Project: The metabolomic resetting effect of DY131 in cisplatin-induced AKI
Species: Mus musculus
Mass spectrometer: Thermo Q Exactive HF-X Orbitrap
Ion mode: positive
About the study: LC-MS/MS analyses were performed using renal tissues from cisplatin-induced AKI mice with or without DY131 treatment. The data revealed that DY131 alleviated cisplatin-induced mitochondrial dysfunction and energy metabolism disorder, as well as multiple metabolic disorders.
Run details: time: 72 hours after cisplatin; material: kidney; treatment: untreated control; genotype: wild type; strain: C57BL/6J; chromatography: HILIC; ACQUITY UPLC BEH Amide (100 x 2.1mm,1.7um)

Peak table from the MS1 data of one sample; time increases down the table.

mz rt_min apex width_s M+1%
83.1 5.02 1.2e5 6 -
177.1 5.02 1.1e5 5 -
131.1 5.02 9.6e4 6 -
154.0 5.02 8.6e4 18 -
195.0 5.02 7.6e4 17 -
179.0 5.04 1.2e5 4 -
323.0 5.04 8.8e4 19 -
201.0 5.06 6.2e4 17 -
100.1 5.07 2.6e5 29 -
210.1 5.07 1.2e5 9 -
207.1 5.07 4.8e4 8 -
229.1 5.07 2.4e4 6 -
217.1 5.09 1.1e5 5 -
241.0 5.09 1.1e5 19 -
231.1 5.09 1.1e5 7 -
212.1 5.09 9.0e4 8 -
125.1 5.09 7.2e4 15 -
239.1 5.09 4.6e4 7 -
194.1 5.09 4.4e4 11 -
297.0 5.09 3.1e4 9 -
172.1 5.09 2.8e4 8 -
124.1 5.10 6.7e4 15 -
129.1 5.10 5.3e4 8 -
115.1 5.10 5.0e4 10 -
160.0 5.12 2.0e5 5 -
96.0 5.12 1.8e5 19 -
176.0 5.12 1.5e5 6 -
94.1 5.12 1.1e5 8 -
189.1 5.12 1.1e5 6 -
339.0 5.12 8.1e4 18 -
245.1 5.12 4.2e4 10 -
197.1 5.12 3.9e4 5 -
228.2 5.12 3.6e4 12 -
232.0 5.13 9.3e4 5 -
298.1 5.13 8.6e4 13 -
213.1 5.13 4.1e4 7 -
198.1 5.13 3.1e4 6 -
310.2 5.13 2.9e4 8 -
221.2 5.15 2.2e5 4 -
307.0 5.15 1.6e5 4 -
291.1 5.15 1.6e5 4 -
248.0 5.15 5.7e4 8 -
285.1 5.15 4.6e4 9 -
216.1 5.16 1.3e5 11 -
289.1 5.16 1.2e5 6 -
215.1 5.16 8.3e4 7 -
274.1 5.16 7.8e4 16 -
202.1 5.18 3.5e5 12 -
101.1 5.18 1.5e5 28 -
97.1 5.18 1.0e5 31 -
246.1 5.18 5.9e4 5 -
180.0 5.18 5.3e4 16 -
238.1 5.18 4.8e4 5 -
205.1 5.21 1.4e5 4 -
159.0 5.21 1.4e5 4 -
153.1 5.21 1.2e5 15 -
268.1 5.21 9.5e4 4 -
359.1 5.21 5.2e4 7 -
158.1 5.21 3.8e4 15 -
244.1 5.23 2.8e5 3 -
279.0 5.23 2.3e5 4 -
320.1 5.23 1.9e5 4 15
155.1 5.23 1.6e5 23 -
263.1 5.23 1.4e5 4 -
225.0 5.23 1.1e5 11 -
304.1 5.23 1.1e5 5 -
170.1 5.23 4.8e4 11 -
184.0 5.23 4.2e4 11 -
116.1 5.24 3.1e5 10 -
171.1 5.26 2.4e5 20 -
83.1 5.26 1.8e5 28 -
230.0 5.27 1.7e5 6 -
200.1 5.27 1.1e5 21 -
1018.1 5.29 3.3e5 4 -
813.6 5.29 3.1e5 4 83
298.1 5.29 8.2e4 12 -
113.0 5.30 3.6e5 4 -
753.1 5.30 2.8e5 5 -
330.0 5.30 2.8e5 12 -
1001.1 5.30 2.4e5 4 -
938.6 5.30 1.9e5 4 -
332.5 5.30 1.0e5 8 -
287.0 5.32 8.3e4 7 -
271.2 5.33 3.8e5 4 -
106.1 5.33 3.2e5 4 -
773.1 5.33 1.7e5 3 -
196.0 5.33 8.7e4 14 -
199.1 5.33 7.4e4 6 -
387.0 5.35 2.9e5 5 -
395.5 5.35 1.6e5 8 -
388.0 5.35 1.5e5 3 -
237.0 5.35 1.0e5 11 -
247.1 5.35 7.2e4 13 -
304.1 5.35 5.1e4 5 -
270.0 5.36 2.4e5 10 -
269.1 5.36 1.2e5 4 -
398.0 5.36 1.2e5 5 -
334.1 5.36 1.0e5 5 -
191.1 5.36 7.7e4 5 -
310.1 5.36 7.3e4 13 -
285.1 5.36 2.7e4 4 -
111.1 5.38 3.2e5 9 -
122.1 5.38 2.8e5 15 -
112.1 5.38 2.7e5 11 -
259.2 5.38 1.3e5 5 -
242.1 5.38 1.2e5 10 -
241.1 5.38 7.4e4 14 -
124.1 5.38 6.0e4 5 -
117.1 5.38 5.2e4 5 -
219.0 5.39 3.6e5 6 -
72.1 5.39 3.5e5 5 -
344.0 5.39 3.1e5 5 -
213.1 5.39 2.3e5 7 -
159.1 5.39 2.2e5 6 -
209.1 5.39 2.2e5 5 -
383.1 5.39 2.0e5 5 -
279.0 5.39 1.6e5 8 -
318.2 5.39 1.6e5 4 -
214.1 5.39 1.4e5 18 -
161.1 5.39 1.3e5 5 -
469.0 5.39 9.7e4 4 -
94.1 5.39 6.9e4 13 -
328.1 5.39 6.1e4 5 -
320.1 5.41 1.6e5 7 -
87.0 5.41 1.1e5 7 -
195.1 5.41 1.0e5 13 -
228.1 5.41 8.2e4 5 -
125.1 5.41 8.1e4 14 -
186.1 5.41 7.6e4 4 -
164.0 5.41 6.9e4 6 -
344.2 5.41 5.6e4 10 -
282.2 5.41 3.6e4 5 -
188.1 5.42 2.3e5 11 -
359.1 5.42 1.4e5 3 -
391.1 5.42 1.4e5 4 -
309.1 5.42 1.3e5 5 -
293.2 5.42 1.1e5 10 -
407.1 5.42 8.1e4 3 -
91.1 5.44 3.7e5 6 -
147.0 5.44 3.1e5 6 -
223.1 5.44 1.0e5 13 -
203.3 5.45 3.5e5 5 -
226.1 5.45 3.5e5 5 -
241.2 5.45 3.3e5 6 -
110.1 5.45 4.4e4 14 -
208.2 5.47 2.0e5 8 -
199.0 5.47 8.4e4 15 -
74.1 5.47 2.9e4 9 -
98.1 5.48 1.1e5 6 -
430.2 5.48 9.6e4 7 -
128.1 5.50 2.3e5 13 -
96.0 5.50 2.2e5 16 -
277.1 5.50 2.1e5 4 -
75.1 5.50 7.1e4 7 -
84.1 5.51 3.0e5 5 -
314.9 5.51 1.6e5 6 -
103.1 5.51 1.0e5 5 -
146.0 5.51 7.5e4 14 -
157.1 5.53 2.5e5 4 -
339.1 5.53 1.1e5 4 -
232.1 5.53 8.3e4 4 -
256.3 5.53 3.9e4 4 -
89.1 5.54 6.8e4 8 -
160.9 5.56 2.1e5 5 -
242.1 5.56 2.0e5 3 -
140.1 5.56 1.5e5 13 -
227.0 5.56 1.3e5 3 -
294.9 5.57 3.0e5 11 -
278.9 5.57 1.2e5 9 -
316.9 5.59 3.2e5 7 -
182.9 5.59 3.2e5 6 -
392.9 5.59 3.1e5 8 -
584.8 5.59 3.0e5 6 -
280.9 5.61 1.8e5 6 -
184.9 5.61 1.5e5 7 -
378.8 5.61 1.3e5 6 -
414.9 5.61 1.3e5 7 -
220.9 5.61 1.2e5 6 -
388.9 5.61 9.8e4 6 -
376.8 5.61 9.1e4 7 -
1018.7 5.62 3.8e5 4 -
826.8 5.62 3.7e5 4 -
192.9 5.62 3.3e5 8 -
866.7 5.62 2.0e5 5 -
488.8 5.62 1.8e5 6 -
318.9 5.62 1.8e5 5 -
912.7 5.62 1.5e5 4 -
768.7 5.62 1.5e5 5 -
964.7 5.62 1.4e5 5 -
150.9 5.62 8.2e4 8 -
570.8 5.64 3.4e5 6 -
472.8 5.64 3.1e5 6 -
112.9 5.64 2.5e5 8 -
136.5 5.64 2.4e5 5 -
804.7 5.64 1.7e5 6 -
806.7 5.64 1.4e5 5 -
201.9 5.64 1.3e5 12 -
82.0 5.64 8.2e4 7 -
376.9 5.65 9.5e4 9 -
156.0 5.67 3.7e5 4 -
218.9 5.67 2.9e5 9 -
330.8 5.67 2.6e5 9 -
190.0 5.67 7.4e4 5 -
160.9 5.68 2.9e5 13 -
119.1 5.68 1.7e5 8 -
121.0 5.68 1.0e5 10 -
209.0 5.70 2.9e5 4 -
133.1 5.70 2.3e5 4 -
115.1 5.70 1.5e5 4 -
145.1 5.70 7.7e4 22 -
251.0 5.70 3.3e4 5 -
169.1 5.71 1.6e5 4 -
211.1 5.71 9.6e4 14 -
215.1 5.71 9.3e4 7 -
279.0 5.71 5.9e4 6 -
162.9 5.71 3.9e4 8 -
323.2 5.71 2.0e4 9 -
285.2 5.73 7.9e4 4 -
309.1 5.73 5.5e4 6 -
241.1 5.73 4.9e4 6 -
244.2 5.73 4.4e4 8 -
191.1 5.73 3.8e4 6 -
277.1 5.73 3.8e4 3 -
218.1 5.74 1.6e5 5 -
79.0 5.74 2.0e4 21 -
200.0 5.74 1.7e4 4 -
262.2 5.74 1.2e4 6 -
289.2 5.76 1.9e5 4 -
234.1 5.76 4.3e4 7 -
176.1 5.76 3.7e4 5 -
213.0 5.76 2.9e4 7 -
298.8 5.76 2.9e4 7 -
212.1 5.76 1.4e4 7 -
75.0 5.76 1.2e4 6 -
196.0 5.76 1.1e4 6 -
165.1 5.77 3.4e5 29 -
155.1 5.77 8.3e4 8 -
253.1 5.77 2.2e4 7 -
265.1 5.77 1.5e4 7 -
283.1 5.79 2.8e5 4 -
229.2 5.79 2.4e5 7 -
225.2 5.79 8.3e4 6 -
129.1 5.79 5.2e4 15 -
317.1 5.79 4.3e4 5 -
199.2 5.79 3.1e4 27 -
82.0 5.79 1.8e4 10 -
270.1 5.79 1.7e4 18 -
193.0 5.79 1.4e4 12 -
70.1 5.79 1.2e4 11 -
197.1 5.81 3.0e5 5 -
131.1 5.81 1.8e5 5 -
256.3 5.81 4.5e4 18 -
217.1 5.82 2.1e5 4 -
146.1 5.82 2.1e5 10 -
186.1 5.82 1.4e5 5 -
268.0 5.84 1.4e5 4 -
166.1 5.84 1.1e5 7 -
196.1 5.84 3.7e4 7 -
193.1 5.84 1.9e4 9 -
269.1 5.85 4.6e4 6 -
241.0 5.85 3.3e4 25 -
84.1 5.87 3.2e5 5 -
169.3 5.87 2.5e5 4 -
105.1 5.87 1.5e5 4 -
159.2 5.87 1.1e5 4 -
257.1 5.87 1.0e5 6 -
357.2 5.87 1.1e4 4 -
236.1 5.89 3.9e4 18 -
259.1 5.89 2.9e4 9 -
200.1 5.90 2.4e5 5 -
228.1 5.90 1.7e5 5 -
267.1 5.90 8.1e4 5 -
113.1 5.90 7.7e4 17 -
94.1 5.90 5.6e4 29 -
213.1 5.90 4.8e4 7 -
288.2 5.90 4.3e4 18 -
274.2 5.90 3.8e4 12 -
222.1 5.92 3.8e5 35 -
186.1 5.92 3.5e5 6 -
105.1 5.92 1.9e5 5 -
100.1 5.92 1.8e5 29 -
256.2 5.92 9.1e4 11 -
132.9 5.92 8.3e4 6 -
430.1 5.92 2.6e4 13 -
536.2 5.92 2.1e4 25 -
97.1 5.93 2.6e5 12 -
168.1 5.93 1.2e5 11 -
207.1 5.93 6.4e4 5 -
252.1 5.93 3.6e4 9 -
280.2 5.93 1.3e4 11 -
87.1 5.95 2.3e5 16 -
124.1 5.95 8.9e4 15 -
149.1 5.95 4.7e4 21 -
320.2 5.95 4.4e4 6 -
75.0 5.95 1.4e4 15 -
157.1 5.97 1.1e5 23 -
225.2 5.97 4.1e4 6 -
211.1 5.97 3.4e4 9 -
292.1 5.97 2.8e4 7 -
289.2 5.97 2.3e4 7 -
370.2 5.97 2.3e4 13 -
327.2 5.97 1.5e4 9 -
137.1 5.98 1.5e5 21 -
273.1 5.98 7.6e4 5 -
95.1 5.98 6.6e4 28 -
108.1 5.98 4.4e4 25 -
304.1 5.98 4.4e4 7 -
343.2 5.98 3.4e4 6 -
362.1 5.98 2.1e4 9 -
141.1 6.00 2.3e5 27 -
242.1 6.00 1.7e5 6 -
88.1 6.00 8.5e4 14 -
335.1 6.00 5.4e4 5 -
237.2 6.00 5.2e4 25 -
219.1 6.00 3.6e4 5 -
319.1 6.00 3.0e4 6 -
310.1 6.00 2.1e4 24 -
87.1 6.01 2.5e5 5 -
101.1 6.01 1.5e5 27 -
164.1 6.01 7.7e4 22 -
241.2 6.01 6.9e4 16 -
212.1 6.01 3.0e4 14 -
182.1 6.03 1.4e5 6 -
189.1 6.03 6.2e4 5 -
172.1 6.03 4.1e4 5 -
301.1 6.03 3.9e4 8 -
360.2 6.05 8.6e4 4 -
98.1 6.05 7.0e4 28 -
190.1 6.05 5.3e4 9 -
194.2 6.05 5.2e4 16 -
337.1 6.05 2.6e4 7 -
198.1 6.06 3.8e5 7 -
92.0 6.06 2.1e5 3 -
230.1 6.06 1.0e5 5 -
223.0 6.06 8.7e4 6 -
234.1 6.06 6.5e4 6 -
312.1 6.06 5.7e4 4 -
113.1 6.06 5.5e4 6 -
730.2 6.06 5.1e4 5 -
180.1 6.06 2.6e4 20 -
314.2 6.06 1.3e4 9 -
87.1 6.08 2.5e5 5 -
128.1 6.08 2.5e5 28 -
316.2 6.08 1.7e5 4 -
300.1 6.08 5.0e4 5 -
315.2 6.08 4.3e4 4 -
139.1 6.08 4.3e4 25 -
183.1 6.08 2.5e4 25 -
387.2 6.08 2.4e4 4 -
308.2 6.08 1.3e4 8 -
469.1 6.09 3.1e5 4 -
260.1 6.09 2.3e5 4 -
297.1 6.09 1.7e5 4 -
215.1 6.09 1.2e5 6 -
243.1 6.09 6.2e4 6 -
224.1 6.09 2.9e4 12 -
252.2 6.09 2.7e4 10 -
161.1 6.11 3.6e5 4 -
131.0 6.11 2.0e5 8 -
257.1 6.11 2.0e5 3 -
138.1 6.11 1.4e5 4 -
207.1 6.11 1.1e5 4 -
226.2 6.11 9.1e4 21 -
288.3 6.11 7.0e4 10 -
344.2 6.11 4.8e4 4 -
178.1 6.11 4.5e4 3 -
246.1 6.11 4.5e4 3 -
192.1 6.12 3.6e5 7 -
99.1 6.12 3.2e5 17 -
208.2 6.12 2.4e5 28 -
173.1 6.12 2.2e5 6 -
86.1 6.12 1.6e5 4 -
301.1 6.12 9.7e4 6 -
153.1 6.12 6.9e4 28 -
80.0 6.12 4.1e4 16 -
322.0 6.17 3.4e5 4 -
285.0 6.18 2.9e5 5 -
446.0 6.18 2.8e5 5 -
541.0 6.18 2.2e5 4 -
203.0 6.18 1.9e5 5 -
121.1 6.18 1.7e5 16 -
241.0 6.20 3.8e5 5 -
438.9 6.20 3.7e5 4 -
422.9 6.20 2.7e5 6 -
504.9 6.20 2.5e5 4 -
626.9 6.20 1.4e5 5 -
208.9 6.20 7.9e4 9 -
356.9 6.22 3.8e5 5 -
446.8 6.22 2.1e5 5 -
161.5 6.23 3.7e5 5 -
340.9 6.23 3.2e5 4 -
380.9 6.23 2.6e5 5 -
74.1 6.26 6.8e4 14 -
208.2 6.28 2.8e5 29 19
198.1 6.28 2.2e5 3 -
160.1 6.28 7.2e4 6 -
245.1 6.29 3.4e5 6 -
192.1 6.29 1.1e5 8 -
236.1 6.29 6.0e4 8 -
190.1 6.31 3.4e5 5 -
